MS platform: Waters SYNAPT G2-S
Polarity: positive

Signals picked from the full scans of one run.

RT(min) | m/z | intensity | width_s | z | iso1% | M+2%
7.41 | 565.262 | 4.0e3 | 11 | - | - | -
7.41 | 788.342 | 3.8e3 | 7 | - | - | -
7.41 | 538.251 | 3.7e3 | 10 | - | - | -
7.41 | 658.339 | 3.7e3 | 8 | - | - | -
7.41 | 417.180 | 3.6e3 | 10 | - | - | -
7.41 | 708.323 | 3.5e3 | 14 | - | - | -
7.41 | 461.260 | 3.3e3 | 11 | - | - | -
7.41 | 295.096 | 3.2e3 | 11 | - | - | -
7.41 | 649.322 | 3.1e3 | 5 | - | - | -
7.41 | 610.310 | 3.1e3 | 13 | - | - | -
7.41 | 650.312 | 2.5e3 | 13 | - | - | -
7.41 | 600.287 | 2.4e3 | 11 | - | - | -
7.41 | 655.315 | 2.2e3 | 9 | - | - | -
7.41 | 739.341 | 2.1e3 | 8 | - | - | -
7.41 | 668.306 | 1.7e3 | 14 | - | - | -
7.43 | 514.247 | 6.7e3 | 9 | - | - | -
7.43 | 579.275 | 4.9e3 | 14 | - | - | -
7.43 | 241.031 | 4.5e3 | 5 | - | - | -
7.43 | 712.331 | 3.5e3 | 15 | - | - | -
7.43 | 678.320 | 3.0e3 | 18 | - | - | -
7.43 | 652.299 | 2.8e3 | 9 | - | - | -
7.43 | 595.286 | 2.7e3 | 15 | - | - | -
7.43 | 499.242 | 2.4e3 | 8 | - | - | -
7.43 | 617.275 | 2.1e3 | 9 | - | - | -
7.43 | 601.286 | 1.9e3 | 13 | - | - | -
7.43 | 714.359 | 1.9e3 | 10 | - | - | -
7.43 | 795.357 | 1.6e3 | 12 | - | - | -
7.46 | 598.258 | 6.7e3 | 6 | - | - | -
7.46 | 597.111 | 6.4e3 | 5 | - | - | -
7.46 | 492.243 | 6.3e3 | 9 | - | - | -
7.46 | 673.329 | 6.2e3 | 6 | - | - | -
7.46 | 497.707 | 5.9e3 | 8 | - | - | -
7.46 | 607.301 | 5.2e3 | 10 | - | - | -
7.46 | 1153.443 | 5.2e3 | 7 | 1 | 76 | -
7.46 | 605.289 | 4.3e3 | 20 | - | - | -
7.46 | 188.071 | 4.0e3 | 9 | - | - | -
7.46 | 541.274 | 3.8e3 | 8 | - | - | -
7.46 | 329.641 | 3.3e3 | 7 | - | - | -
7.46 | 994.409 | 2.8e3 | 6 | - | - | -
7.46 | 627.333 | 2.3e3 | 10 | - | - | -
7.46 | 205.097 | 2.3e3 | 8 | - | - | -
7.46 | 281.110 | 2.1e3 | 5 | - | - | -
7.46 | 628.274 | 1.9e3 | 8 | - | - | -
7.47 | 118.086 | 7.4e3 | 4 | - | - | -
7.47 | 755.370 | 6.2e3 | 5 | 2 | 47 | -
7.47 | 322.176 | 4.8e3 | 3 | - | - | -
7.47 | 658.275 | 4.6e3 | 16 | - | - | -
7.47 | 734.369 | 4.4e3 | 6 | 1 | 50 | -
7.47 | 755.622 | 4.2e3 | 4 | - | - | -
7.47 | 439.291 | 4.1e3 | 5 | - | - | -
7.47 | 722.332 | 3.8e3 | 10 | 1 | 69 | -
7.47 | 720.830 | 3.6e3 | 4 | - | - | -
7.47 | 630.280 | 3.6e3 | 8 | - | - | -
7.47 | 558.272 | 3.2e3 | 11 | - | - | -
7.47 | 755.121 | 2.7e3 | 4 | - | - | -
7.47 | 606.282 | 2.3e3 | 9 | - | - | -
7.47 | 130.065 | 2.2e3 | 16 | - | - | -
7.47 | 742.310 | 1.9e3 | 10 | - | - | -
7.49 | 895.391 | 7.3e3 | 9 | 2 | 76 | -
7.49 | 471.279 | 7.0e3 | 10 | - | - | -
7.49 | 884.398 | 5.6e3 | 5 | 2 | 79 | -
7.49 | 421.205 | 5.3e3 | 4 | - | - | -
7.49 | 515.221 | 2.9e3 | 10 | - | - | -
7.49 | 750.348 | 2.7e3 | 10 | - | - | -
7.49 | 602.300 | 2.3e3 | 12 | - | - | -
7.49 | 907.409 | 2.3e3 | 7 | - | - | -
7.49 | 697.330 | 2.2e3 | 10 | - | - | -
7.51 | 1095.998 | 7.4e3 | 4 | 2 | 123 | -
7.51 | 731.001 | 7.0e3 | 5 | 3 | 180 | -
7.51 | 594.275 | 6.1e3 | 11 | - | - | -
7.51 | 1146.968 | 5.9e3 | 4 | 2 | 115 | -
7.51 | 738.337 | 5.2e3 | 7 | 1 | 74 | -
7.51 | 738.662 | 5.1e3 | 4 | - | - | -
7.51 | 511.182 | 4.2e3 | 6 | - | - | -
7.51 | 523.248 | 4.1e3 | 7 | - | - | -
7.51 | 552.267 | 3.5e3 | 4 | - | - | -
7.51 | 704.347 | 3.4e3 | 15 | - | - | -
7.51 | 564.265 | 3.3e3 | 17 | - | - | -
7.51 | 549.266 | 3.3e3 | 20 | - | - | -
7.51 | 738.998 | 3.2e3 | 4 | 3 | 122 | -
7.51 | 677.321 | 2.8e3 | 10 | - | - | -
7.51 | 566.272 | 2.7e3 | 12 | - | - | -
7.51 | 463.211 | 1.9e3 | 14 | - | - | -
7.51 | 474.444 | 1.7e3 | 4 | - | - | -
7.51 | 577.285 | 1.6e3 | 5 | - | - | -
7.51 | 683.328 | 1.5e3 | 7 | - | - | -
7.52 | 890.350 | 7.8e3 | 5 | 2 | 79 | -
7.52 | 620.292 | 7.0e3 | 7 | - | - | -
7.52 | 637.283 | 6.1e3 | 8 | - | - | -
7.52 | 484.312 | 4.3e3 | 6 | - | - | -
7.52 | 633.135 | 3.7e3 | 4 | - | - | -
7.52 | 887.341 | 3.4e3 | 5 | - | - | -
7.52 | 878.421 | 3.1e3 | 5 | - | - | -
7.52 | 430.193 | 2.7e3 | 6 | - | - | -
7.52 | 691.334 | 2.7e3 | 15 | - | - | -
7.52 | 504.158 | 2.5e3 | 6 | - | - | -
7.52 | 674.316 | 2.0e3 | 8 | - | - | -
7.52 | 651.295 | 1.9e3 | 11 | - | - | -
7.54 | 408.212 | 5.4e3 | 6 | - | - | -
7.54 | 510.244 | 3.8e3 | 4 | - | - | -
7.54 | 514.287 | 3.4e3 | 8 | - | - | -
7.54 | 498.221 | 3.4e3 | 6 | - | - | -
7.54 | 595.251 | 3.2e3 | 7 | - | - | -
7.54 | 803.844 | 2.8e3 | 4 | - | - | -
7.54 | 995.449 | 2.4e3 | 5 | - | - | -
7.54 | 453.175 | 2.1e3 | 8 | - | - | -
7.54 | 280.096 | 1.7e3 | 33 | - | - | -
7.54 | 532.273 | 1.6e3 | 10 | - | - | -
7.56 | 766.359 | 6.5e3 | 6 | - | - | -
7.56 | 575.280 | 5.9e3 | 10 | - | - | -
7.56 | 525.232 | 5.9e3 | 5 | - | - | -
7.56 | 749.343 | 5.7e3 | 7 | - | - | -
7.56 | 599.303 | 4.4e3 | 13 | - | - | -
7.56 | 384.107 | 4.3e3 | 5 | - | - | -
7.56 | 576.280 | 4.3e3 | 10 | - | - | -
7.56 | 815.339 | 3.4e3 | 5 | - | - | -
7.56 | 550.270 | 3.0e3 | 14 | - | - | -
7.56 | 459.277 | 2.4e3 | 8 | - | - | -
7.56 | 516.301 | 2.2e3 | 7 | - | - | -
7.56 | 183.113 | 1.9e3 | 5 | - | - | -
7.56 | 775.373 | 1.5e3 | 7 | - | - | -
7.58 | 1119.683 | 8.4e3 | 4 | 2 | 92 | -
7.58 | 380.156 | 6.3e3 | 9 | - | - | -
7.58 | 523.240 | 5.2e3 | 4 | - | - | -
7.58 | 340.178 | 4.8e3 | 5 | - | - | -
7.58 | 580.259 | 4.1e3 | 10 | - | - | -
7.58 | 491.251 | 3.7e3 | 9 | - | - | -
7.58 | 484.133 | 3.4e3 | 6 | - | - | -
7.58 | 827.397 | 3.0e3 | 5 | - | - | -
7.58 | 548.260 | 2.7e3 | 8 | - | - | -
7.58 | 661.311 | 2.6e3 | 8 | - | - | -
7.58 | 930.700 | 2.6e3 | 4 | - | - | -
7.58 | 1119.182 | 2.5e3 | 5 | - | - | -
7.58 | 629.295 | 2.4e3 | 5 | - | - | -
7.58 | 647.308 | 2.3e3 | 12 | - | - | -
7.58 | 568.284 | 2.3e3 | 11 | - | - | -
7.58 | 930.823 | 2.2e3 | 5 | - | - | -
7.58 | 529.247 | 2.0e3 | 8 | - | - | -
7.58 | 140.068 | 1.4e3 | 10 | - | - | -
7.59 | 1119.433 | 6.2e3 | 5 | 2 | 140 | -
7.59 | 695.312 | 5.4e3 | 12 | 1 | 51 | -
7.59 | 608.281 | 4.9e3 | 6 | - | - | -
7.59 | 1125.177 | 4.8e3 | 5 | 2 | 99 | -
7.59 | 1124.929 | 3.5e3 | 5 | 2 | 151 | -
7.59 | 765.749 | 3.4e3 | 4 | - | - | -
7.59 | 658.354 | 2.5e3 | 8 | - | - | -
7.59 | 1063.654 | 2.3e3 | 5 | - | - | -
7.59 | 621.074 | 2.0e3 | 4 | - | - | -
7.59 | 712.321 | 1.9e3 | 12 | - | - | -
7.59 | 584.244 | 1.9e3 | 20 | - | - | -
7.59 | 737.332 | 1.8e3 | 6 | - | - | -
7.59 | 619.310 | 1.5e3 | 8 | - | - | -
7.59 | 540.259 | 1.2e3 | 8 | - | - | -
7.61 | 639.344 | 7.1e3 | 6 | - | - | -
7.61 | 473.201 | 6.2e3 | 11 | - | - | -
7.61 | 586.303 | 5.7e3 | 10 | - | - | -
7.61 | 473.276 | 3.8e3 | 6 | - | - | -
7.61 | 301.075 | 3.6e3 | 63 | - | - | -
7.61 | 547.251 | 2.1e3 | 12 | - | - | -
7.61 | 537.251 | 2.0e3 | 8 | - | - | -
7.61 | 635.298 | 1.8e3 | 10 | - | - | -
7.61 | 249.157 | 1.3e3 | 14 | - | - | -
7.63 | 701.392 | 8.5e3 | 5 | - | - | -
7.63 | 641.359 | 8.3e3 | 4 | - | - | -
7.63 | 619.377 | 7.9e3 | 4 | - | - | -
7.63 | 699.204 | 5.4e3 | 5 | 1 | 40 | -
7.63 | 418.135 | 5.4e3 | 7 | 1 | 25 | -
7.63 | 560.779 | 4.3e3 | 4 | - | - | -
7.63 | 433.207 | 2.8e3 | 11 | - | - | -
7.63 | 674.342 | 2.2e3 | 9 | - | - | -
7.63 | 600.286 | 2.1e3 | 17 | - | - | -
7.63 | 644.287 | 1.7e3 | 10 | - | - | -
7.63 | 693.337 | 1.7e3 | 11 | - | - | -
7.63 | 801.388 | 1.5e3 | 7 | - | - | -
7.64 | 526.235 | 5.5e3 | 5 | - | - | -
7.64 | 483.219 | 3.4e3 | 5 | - | - | -
7.64 | 439.254 | 3.3e3 | 7 | - | - | -
7.64 | 539.293 | 2.2e3 | 4 | - | - | -
7.64 | 583.270 | 2.1e3 | 7 | - | - | -
7.64 | 164.921 | 2.0e3 | 21 | - | - | -
7.64 | 113.964 | 1.2e3 | 13 | - | - | -
7.66 | 542.224 | 7.1e3 | 8 | 1 | 34 | -
7.66 | 564.206 | 6.8e3 | 6 | - | - | -
7.66 | 269.089 | 4.1e3 | 4 | - | - | -
7.66 | 504.252 | 3.5e3 | 7 | - | - | -
7.66 | 662.748 | 3.2e3 | 6 | - | - | -
7.66 | 552.275 | 2.8e3 | 10 | - | - | -
7.66 | 514.232 | 2.4e3 | 9 | - | - | -
7.66 | 570.249 | 2.2e3 | 7 | - | - | -
7.66 | 344.181 | 2.2e3 | 4 | - | - | -
7.66 | 663.294 | 2.2e3 | 9 | - | - | -
7.66 | 331.172 | 2.1e3 | 7 | - | - | -
7.66 | 427.164 | 2.1e3 | 6 | - | - | -
7.66 | 414.212 | 1.9e3 | 4 | - | - | -
7.66 | 485.202 | 1.7e3 | 11 | - | - | -
7.66 | 470.261 | 1.4e3 | 8 | - | - | -
7.66 | 366.138 | 1.2e3 | 8 | - | - | -
7.68 | 235.107 | 8.2e3 | 4 | - | - | -
7.68 | 745.417 | 7.8e3 | 3 | - | - | -
7.68 | 384.203 | 7.6e3 | 5 | - | - | -
7.68 | 273.167 | 4.3e3 | 6 | - | - | -
7.68 | 728.390 | 3.0e3 | 4 | - | - | -
7.68 | 377.189 | 1.3e3 | 5 | - | - | -
7.70 | 863.297 | 5.3e3 | 4 | - | - | -
7.70 | 444.156 | 5.3e3 | 4 | - | - | -
7.70 | 529.272 | 4.8e3 | 4 | - | - | -
7.70 | 507.239 | 4.1e3 | 3 | - | - | -
7.70 | 604.788 | 4.0e3 | 5 | 2 | 99 | -
7.70 | 657.337 | 3.0e3 | 7 | - | - | -
7.70 | 566.777 | 2.8e3 | 4 | - | - | -
7.70 | 591.283 | 2.3e3 | 8 | - | - | -
7.70 | 436.224 | 2.2e3 | 7 | - | - | -
7.70 | 881.845 | 1.7e3 | 4 | - | - | -
7.70 | 631.826 | 1.5e3 | 4 | - | - | -
7.71 | 281.113 | 7.7e3 | 4 | - | - | -
7.71 | 284.139 | 6.0e3 | 4 | - | - | -
7.71 | 676.293 | 5.7e3 | 5 | 1 | 54 | -
7.71 | 615.778 | 4.8e3 | 4 | 2 | 87 | -
7.71 | 722.665 | 4.4e3 | 4 | - | - | -
7.71 | 722.522 | 3.6e3 | 4 | - | - | -
7.71 | 632.329 | 3.4e3 | 4 | - | - | -
7.71 | 352.131 | 2.7e3 | 4 | - | - | -
7.71 | 528.323 | 2.5e3 | 7 | - | - | -
7.71 | 632.076 | 2.3e3 | 4 | - | - | -
7.73 | 406.216 | 6.2e3 | 4 | 2 | 36 | -
7.73 | 789.444 | 5.9e3 | 4 | - | - | -
7.73 | 435.163 | 3.9e3 | 4 | - | - | -
7.73 | 661.207 | 3.9e3 | 5 | - | - | -
7.73 | 369.064 | 3.3e3 | 7 | - | - | -
7.73 | 722.808 | 3.2e3 | 6 | - | - | -
7.73 | 842.774 | 2.9e3 | 4 | 3 | 96 | -
7.73 | 601.274 | 2.8e3 | 6 | - | - | -
7.73 | 722.953 | 2.1e3 | 4 | - | - | -
7.73 | 633.289 | 1.7e3 | 11 | - | - | -
7.73 | 629.302 | 1.4e3 | 8 | - | - | -
7.75 | 482.159 | 8.3e3 | 4 | - | - | -
7.75 | 446.135 | 7.9e3 | 5 | - | - | -
7.75 | 265.118 | 7.4e3 | 9 | - | - | -
7.75 | 648.509 | 5.4e3 | 6 | - | - | -
7.75 | 512.210 | 5.2e3 | 5 | - | - | -
7.75 | 778.011 | 4.6e3 | 5 | - | - | -
7.75 | 579.386 | 4.3e3 | 5 | - | - | -
7.75 | 778.214 | 2.9e3 | 5 | - | - | -
7.75 | 842.940 | 2.7e3 | 4 | - | - | -
7.75 | 528.467 | 2.4e3 | 6 | - | - | -
7.75 | 616.210 | 2.2e3 | 6 | - | - | -
7.75 | 576.279 | 2.1e3 | 7 | - | - | -
7.75 | 645.335 | 1.8e3 | 10 | - | - | -
7.75 | 616.043 | 1.8e3 | 5 | - | - | -
7.76 | 578.280 | 5.8e3 | 6 | - | - | -
7.76 | 648.341 | 5.2e3 | 5 | - | - | -
7.76 | 608.292 | 5.1e3 | 6 | - | - | -
7.76 | 493.228 | 4.5e3 | 9 | - | - | -
7.76 | 556.296 | 4.1e3 | 5 | - | - | -
7.76 | 279.170 | 3.7e3 | 9 | - | - | -
7.76 | 623.281 | 3.1e3 | 8 | - | - | -
7.76 | 777.810 | 2.7e3 | 5 | - | - | -
7.76 | 630.275 | 2.4e3 | 10 | - | - | -
7.76 | 471.245 | 2.0e3 | 6 | - | - | -
7.79 | 432.119 | 7.5e3 | 4 | - | - | -
7.79 | 781.480 | 5.4e3 | 5 | - | - | -
7.79 | 538.358 | 4.0e3 | 5 | - | - | -
7.79 | 251.103 | 3.0e3 | 7 | - | - | -
7.79 | 696.310 | 1.8e3 | 6 | - | - | -
7.79 | 495.223 | 1.5e3 | 6 | - | - | -
7.81 | 671.164 | 8.5e3 | 4 | - | - | -
7.81 | 317.095 | 8.5e3 | 6 | - | - | -
7.81 | 649.269 | 8.0e3 | 6 | - | - | -
7.81 | 136.076 | 7.8e3 | 7 | - | - | -
7.81 | 727.182 | 6.8e3 | 4 | - | - | -
7.81 | 202.032 | 6.6e3 | 4 | - | - | -
7.81 | 291.116 | 6.5e3 | 6 | - | - | -
7.81 | 203.081 | 6.4e3 | 4 | - | - | -
7.81 | 699.182 | 5.9e3 | 4 | - | - | -
7.81 | 219.059 | 4.7e3 | 4 | - | - | -
7.81 | 705.196 | 4.6e3 | 4 | - | - | -
7.81 | 100.039 | 4.5e3 | 6 | - | - | -
7.81 | 172.042 | 4.4e3 | 4 | - | - | -
7.81 | 275.138 | 4.3e3 | 6 | - | - | -
7.81 | 231.149 | 4.2e3 | 5 | - | - | -
7.81 | 592.178 | 4.1e3 | 4 | - | - | -
7.81 | 758.136 | 3.8e3 | 4 | 1 | 43 | -
7.81 | 200.037 | 3.4e3 | 4 | - | - | -
7.81 | 301.118 | 3.1e3 | 4 | - | - | -
7.81 | 230.142 | 2.6e3 | 10 | - | - | -
7.81 | 751.184 | 2.6e3 | 7 | - | - | -
7.81 | 481.123 | 2.5e3 | 5 | - | - | -
7.81 | 164.053 | 2.2e3 | 5 | - | - | -
7.81 | 147.026 | 2.1e3 | 7 | - | - | -
7.83 | 1019.539 | 8.5e3 | 5 | - | - | -
7.83 | 743.169 | 6.7e3 | 4 | - | - | -
7.83 | 771.169 | 5.6e3 | 4 | - | - | -
7.83 | 798.829 | 5.4e3 | 5 | - | - | -
7.83 | 284.060 | 5.1e3 | 6 | - | - | -
7.83 | 776.012 | 4.5e3 | 6 | - | - | -
7.83 | 159.092 | 4.2e3 | 7 | - | - | -
7.83 | 679.350 | 3.8e3 | 6 | - | - | -
7.83 | 798.628 | 3.7e3 | 5 | - | - | -
7.83 | 802.100 | 3.6e3 | 4 | - | - | -
7.83 | 541.226 | 3.5e3 | 5 | - | - | -
7.83 | 191.085 | 3.1e3 | 5 | - | - | -
7.83 | 998.283 | 3.0e3 | 4 | - | - | -
7.83 | 905.804 | 2.7e3 | 4 | - | - | -
7.83 | 679.228 | 2.0e3 | 4 | - | - | -
7.83 | 1086.964 | 1.9e3 | 4 | - | - | -
7.83 | 776.824 | 1.6e3 | 4 | - | - | -
7.84 | 327.134 | 7.5e3 | 4 | - | - | -
7.84 | 799.030 | 4.7e3 | 5 | - | - | -
7.84 | 881.308 | 4.6e3 | 4 | - | - | -
7.84 | 905.468 | 4.0e3 | 4 | - | - | -
7.84 | 679.605 | 3.5e3 | 4 | - | - | -
7.84 | 905.301 | 3.4e3 | 5 | 3 | 92 | -
7.84 | 970.015 | 2.0e3 | 4 | - | - | -
7.84 | 1031.040 | 1.8e3 | 5 | - | - | -
7.84 | 799.430 | 1.6e3 | 4 | - | - | -
7.84 | 447.054 | 1.3e3 | 4 | - | - | -
7.86 | 1052.803 | 7.8e3 | 4 | - | - | -
7.86 | 1052.550 | 6.3e3 | 5 | - | - | -
7.86 | 843.045 | 5.9e3 | 4 | - | - | -
7.86 | 842.042 | 5.4e3 | 7 | - | - | -
7.86 | 827.434 | 5.2e3 | 5 | - | - | -
7.86 | 435.220 | 3.7e3 | 12 | - | - | -
7.86 | 1025.540 | 3.2e3 | 6 | - | - | -
7.86 | 526.225 | 3.1e3 | 6 | - | - | -
7.86 | 1025.286 | 2.9e3 | 5 | 2 | 102 | -
7.86 | 1034.297 | 1.8e3 | 5 | - | - | -
7.88 | 516.179 | 6.2e3 | 6 | - | - | -
7.88 | 455.190 | 4.0e3 | 5 | - | - | -
7.88 | 538.160 | 3.0e3 | 4 | - | - | -
7.90 | 379.069 | 5.7e3 | 4 | - | - | -
7.90 | 494.268 | 4.9e3 | 4 | - | - | -
7.91 | 366.139 | 8.0e3 | 7 | - | - | -
7.91 | 476.091 | 6.6e3 | 4 | - | - | -
7.93 | 657.234 | 8.1e3 | 7 | 1 | 25 | -
7.95 | 400.181 | 4.9e3 | 8 | - | - | -
7.95 | 356.217 | 3.0e3 | 7 | - | - | -
7.96 | 132.102 | 2.8e3 | 8 | - | - | -
8.10 | 1110.197 | 8.4e3 | 9 | - | - | -
8.16 | 1147.999 | 8.0e3 | 6 | - | - | -
8.20 | 1197.275 | 7.5e3 | 9 | - | - | -
8.23 | 1114.627 | 6.2e3 | 10 | - | - | -
8.30 | 1135.471 | 6.2e3 | 5 | - | - | -
8.30 | 1131.045 | 5.6e3 | 8 | - | - | -
8.32 | 1198.039 | 6.8e3 | 6 | - | - | -
8.34 | 1196.870 | 8.1e3 | 8 | - | - | -
8.47 | 469.126 | 5.6e3 | 8 | - | - | -
8.52 | 885.856 | 6.4e3 | 4 | - | - | -
8.57 | 735.149 | 7.6e3 | 6 | - | - | -
8.57 | 862.052 | 7.5e3 | 8 | - | - | -
8.57 | 862.254 | 6.5e3 | 6 | - | - | -
8.64 | 274.091 | 7.4e3 | 15 | - | - | -
9.11 | 279.092 | 6.8e3 | 9 | - | - | -
9.51 | 274.091 | 5.5e3 | 24 | - | - | -
9.53 | 658.237 | 5.6e3 | 38 | - | - | -
9.83 | 301.075 | 3.2e3 | 24 | - | - | -
9.97 | 584.316 | 7.2e3 | 5 | - | - | -
10.02 | 661.355 | 7.1e3 | 4 | - | - | -
10.17 | 381.260 | 5.5e3 | 6 | - | - | -
10.29 | 359.239 | 6.1e3 | 4 | - | - | -
10.61 | 1037.519 | 7.9e3 | 7 | - | - | -
10.70 | 421.339 | 7.1e3 | 4 | - | - | -
10.84 | 279.169 | 4.0e3 | 4 | - | - | -
10.91 | 338.230 | 3.9e3 | 4 | - | - | -
10.95 | 315.156 | 6.4e3 | 8 | - | - | -
10.95 | 570.306 | 6.1e3 | 4 | 2 | 55 | -
10.95 | 140.068 | 3.5e3 | 41 | - | - | -
10.95 | 337.138 | 2.7e3 | 6 | - | - | -
10.96 | 548.294 | 6.8e3 | 6 | 2 | 67 | -
10.98 | 985.546 | 6.0e3 | 8 | 1 | 48 | -
10.98 | 269.208 | 5.3e3 | 5 | - | - | -
10.98 | 568.334 | 2.0e3 | 6 | - | - | -
11.00 | 313.234 | 6.5e3 | 5 | - | - | -
11.02 | 321.239 | 6.4e3 | 5 | - | - | -
11.03 | 438.229 | 7.8e3 | 7 | 2 | 55 | -
11.03 | 848.514 | 4.1e3 | 5 | - | - | -
11.03 | 416.216 | 3.2e3 | 6 | - | - | -
11.03 | 869.442 | 2.4e3 | 5 | - | - | -
11.03 | 899.501 | 2.4e3 | 6 | - | - | -
11.03 | 115.964 | 2.4e3 | 135 | - | - | -
11.05 | 399.249 | 7.5e3 | 4 | - | - | -
11.05 | 804.488 | 5.9e3 | 7 | - | - | -
11.05 | 825.416 | 3.6e3 | 6 | - | - | -
11.05 | 787.460 | 2.7e3 | 5 | - | - | -
11.07 | 760.461 | 7.5e3 | 7 | 1 | 45 | -
11.07 | 317.208 | 4.2e3 | 8 | - | - | -
11.07 | 743.436 | 3.7e3 | 6 | - | - | -
11.08 | 586.324 | 6.3e3 | 4 | - | - | -
11.08 | 737.365 | 4.9e3 | 7 | 1 | 53 | -
11.08 | 781.390 | 4.7e3 | 6 | - | - | -
11.08 | 699.409 | 4.4e3 | 6 | - | - | -
11.10 | 351.098 | 7.0e3 | 4 | - | - | -
11.10 | 655.382 | 5.1e3 | 4 | - | - | -
11.10 | 693.339 | 4.5e3 | 4 | 1 | 43 | -
11.10 | 568.314 | 3.6e3 | 4 | - | - | -
11.12 | 628.383 | 5.3e3 | 5 | - | - | -
11.12 | 611.355 | 3.2e3 | 5 | - | - | -
11.12 | 649.314 | 3.2e3 | 8 | - | - | -
11.14 | 554.299 | 5.4e3 | 5 | - | - | -
11.14 | 518.355 | 2.3e3 | 6 | - | - | -
11.16 | 501.259 | 6.4e3 | 5 | - | - | -
